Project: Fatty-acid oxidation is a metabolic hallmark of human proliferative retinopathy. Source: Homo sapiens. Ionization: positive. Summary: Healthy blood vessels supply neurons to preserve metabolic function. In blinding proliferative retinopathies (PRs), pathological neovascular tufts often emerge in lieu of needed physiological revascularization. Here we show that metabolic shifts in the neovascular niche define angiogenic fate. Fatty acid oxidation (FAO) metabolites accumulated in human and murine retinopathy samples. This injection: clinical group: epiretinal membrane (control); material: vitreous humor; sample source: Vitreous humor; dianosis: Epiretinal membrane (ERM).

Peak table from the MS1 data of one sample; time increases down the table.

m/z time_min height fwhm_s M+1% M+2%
284.889 7.61 4.4e5 4 - -
130.159 7.61 3.4e5 120 - -
306.871 7.61 2.5e5 4 - -
374.858 7.61 2.3e5 4 - -
442.846 7.61 1.3e5 4 - -
184.097 7.61 8.5e4 4 - -
516.799 7.61 7.8e4 3 - -
584.787 7.61 5.3e4 3 - -
83.060 7.62 6.2e5 36 - -
262.907 7.62 6.1e5 3 - -
132.102 7.62 4.8e5 20 7 -
382.866 7.62 3.8e5 3 - -
404.848 7.62 1.9e5 3 - -
426.830 7.62 1.5e5 3 - -
502.825 7.62 1.3e5 3 - -
172.094 7.62 1.3e5 14 - -
352.876 7.62 9.6e4 4 - -
244.897 7.62 9.0e4 4 - -
448.812 7.62 8.7e4 3 - -
524.807 7.62 7.9e4 3 - -
142.098 7.62 6.8e4 14 - -
198.113 7.62 6.4e4 11 - -
546.789 7.62 6.0e4 3 - -
568.771 7.62 5.0e4 3 - -
124.938 7.63 1.9e5 5 - -
128.068 7.63 9.1e4 3 - -
183.975 7.63 6.3e4 4 - -
622.784 7.63 6.0e4 3 - -
140.118 7.63 5.7e4 22 - -
141.000 7.64 7.1e5 10 - -
118.065 7.64 5.7e5 12 - -
398.840 7.64 1.1e5 2 - -
230.140 7.64 8.8e4 30 - -
322.845 7.64 8.0e4 2 - -
338.861 7.64 7.4e4 2 - -
420.822 7.64 7.1e4 2 - -
186.008 7.64 6.7e4 13 - -
180.904 7.65 9.3e5 3 - -
217.107 7.65 5.6e5 22 - -
106.086 7.65 5.4e5 3 3 -
242.926 7.65 3.0e5 3 - -
248.892 7.65 1.5e5 2 - -
300.863 7.65 1.4e5 3 - -
278.881 7.65 1.4e5 3 - -
270.873 7.65 6.8e4 2 - -
354.835 7.65 5.7e4 2 - -
158.922 7.66 5.4e5 4 - -
148.060 7.66 4.8e5 4 5 -
130.050 7.66 1.7e5 4 - -
193.998 7.66 1.6e5 2 - -
202.048 7.66 1.6e5 3 - -
106.951 7.66 1.3e5 12 - -
429.240 7.66 9.5e4 6 - -
294.855 7.66 8.6e4 3 - -
214.085 7.66 8.5e4 3 - -
316.837 7.66 8.3e4 2 - -
166.951 7.66 7.8e4 13 - -
174.938 7.66 7.7e4 3 - -
332.853 7.66 7.0e4 2 - -
182.902 7.66 6.7e4 3 - -
76.076 7.66 6.6e4 4 - -
354.793 7.66 5.8e4 2 - -
264.865 7.67 1.3e5 4 - -
332.811 7.67 7.2e4 3 - -
122.921 7.67 6.3e4 3 - -
494.810 7.67 5.8e4 9 - -
225.961 7.67 4.9e4 9 - -
134.118 7.67 4.6e4 5 - -
258.900 7.67 6.1e5 9 4 14
198.876 7.67 2.4e5 7 - -
348.827 7.67 8.5e4 5 - -
162.112 7.67 4.9e4 6 - -
432.788 7.67 4.9e4 8 - -
260.186 7.67 4.6e4 3 - -
386.783 7.67 4.6e4 5 - -
218.021 7.67 4.6e4 3 - -
280.839 7.68 2.7e5 5 - -
189.052 7.68 7.7e4 12 - -
223.972 7.68 7.4e4 4 - -
310.829 7.68 7.1e4 6 - -
410.848 7.68 5.8e4 5 - -
118.123 7.69 4.0e5 5 9 -
176.894 7.69 3.0e5 5 - -
364.801 7.69 2.7e5 5 - -
510.784 7.69 2.1e5 4 - -
426.822 7.69 1.9e5 6 - -
448.762 7.69 1.5e5 4 - -
252.046 7.69 1.4e5 5 - -
342.861 7.69 1.0e5 6 - -
402.757 7.69 9.2e4 4 - -
594.745 7.69 8.5e4 4 - -
512.782 7.69 8.2e4 4 - -
532.724 7.69 6.5e4 4 - -
282.838 7.69 6.2e4 4 - -
616.685 7.69 6.1e4 4 - -
348.785 7.69 6.1e4 5 - -
261.928 7.69 5.8e4 3 - -
428.820 7.69 5.5e4 6 - -
550.695 7.69 4.9e4 3 - -
466.734 7.69 4.8e4 3 - -
386.741 7.69 4.6e4 5 - -
458.770 7.70 8.4e5 3 6 42
542.732 7.70 7.2e5 3 8 47
442.796 7.70 6.4e5 4 7 35
358.835 7.70 4.8e5 4 5 24
296.813 7.70 4.3e5 4 - -
380.775 7.70 4.0e5 3 - -
374.809 7.70 3.8e5 3 - -
181.962 7.70 3.4e5 2 - -
294.844 7.70 2.6e5 4 - -
210.882 7.70 2.1e5 4 - -
464.736 7.70 1.5e5 3 - -
298.811 7.70 1.5e5 3 - -
126.921 7.70 1.5e5 5 - -
233.079 7.70 1.4e5 8 - -
321.131 7.70 1.3e5 7 - -
79.990 7.70 1.3e5 5 - -
382.773 7.70 1.2e5 4 - -
376.807 7.70 1.2e5 3 - -
610.719 7.70 1.1e5 4 - -
173.081 7.70 1.0e5 22 - -
255.063 7.70 9.9e4 9 - -
112.896 7.70 9.4e4 5 - -
214.085 7.70 9.0e4 15 - -
626.693 7.70 8.9e4 3 - -
548.698 7.70 8.8e4 4 - -
694.680 7.70 8.5e4 3 - -
710.654 7.70 8.0e4 3 - -
778.642 7.70 7.2e4 3 - -
462.766 7.70 7.1e4 3 - -
216.848 7.70 6.7e4 5 - -
365.157 7.70 6.6e4 7 - -
278.870 7.70 6.4e4 4 - -
450.760 7.70 5.6e4 4 - -
612.717 7.70 5.5e4 3 - -
632.659 7.70 5.4e4 3 - -
420.728 7.70 5.4e4 3 - -
780.640 7.70 5.2e4 3 - -
534.722 7.70 5.2e4 3 - -
317.115 7.70 5.1e4 15 - -
628.691 7.70 5.0e4 3 - -
696.679 7.70 4.6e4 3 - -
526.758 7.71 5.4e5 4 10 37
277.105 7.71 1.1e5 8 - -
418.731 7.71 8.1e4 4 - -
546.727 7.71 7.3e4 4 - -
223.964 7.71 7.2e4 9 - -
201.089 7.71 6.9e4 7 - -
678.706 7.71 5.4e4 4 - -
334.769 7.71 4.9e4 3 - -
366.799 7.72 6.2e4 5 - -
179.982 7.73 1.9e5 5 - -
104.071 7.73 1.2e5 5 - -
349.884 7.73 8.7e4 5 - -
562.327 7.73 2.0e5 4 37 -
333.911 7.73 7.3e4 5 - -
212.843 7.73 6.2e4 5 - -
363.900 7.74 9.4e4 6 - -
524.371 7.74 6.6e4 5 24 -
167.074 7.74 4.7e4 5 - -
106.050 7.75 7.0e5 5 4 -
74.060 7.75 5.9e5 7 - -
130.086 7.75 3.3e5 5 7 -
180.003 7.75 2.9e5 5 - -
102.055 7.75 2.9e5 6 - -
165.988 7.75 2.4e5 4 - -
279.939 7.75 1.2e5 6 - -
265.923 7.75 9.9e4 5 - -
88.039 7.75 9.6e4 5 - -
347.926 7.75 7.7e4 5 - -
88.112 7.76 1.7e5 5 - -
150.014 7.77 5.2e4 5 - -
164.029 7.77 4.6e4 6 - -
560.312 7.78 6.2e4 4 40 -
320.076 7.79 3.6e5 4 11 7
214.085 7.79 7.2e4 10 - -
266.139 7.79 4.7e4 4 - -
282.120 7.80 9.4e5 4 11 -
188.068 7.80 1.1e5 5 - -
316.837 7.80 4.9e4 11 - -
150.113 7.81 4.8e5 5 6 -
266.152 7.81 2.1e5 20 - -
131.064 7.81 5.8e4 4 - -
104.107 7.82 1.8e5 5 - -
164.128 7.82 1.3e5 7 - -
174.938 7.82 6.6e4 18 - -
172.094 7.83 1.2e5 5 - -
115.087 7.83 5.5e4 6 - -
354.835 7.83 4.8e4 7 - -
208.154 7.84 6.4e5 33 10 -
123.055 7.84 1.0e5 5 - -
248.891 7.84 8.7e4 17 - -
534.296 7.85 3.4e5 4 30 7
114.066 7.85 1.3e5 10 - -
162.113 7.85 8.9e4 6 - -
214.085 7.85 8.4e4 8 - -
317.916 7.85 7.6e4 3 - -
255.098 7.85 7.4e4 4 - -
170.033 7.85 5.1e4 7 - -
180.904 7.86 4.8e5 11 - -
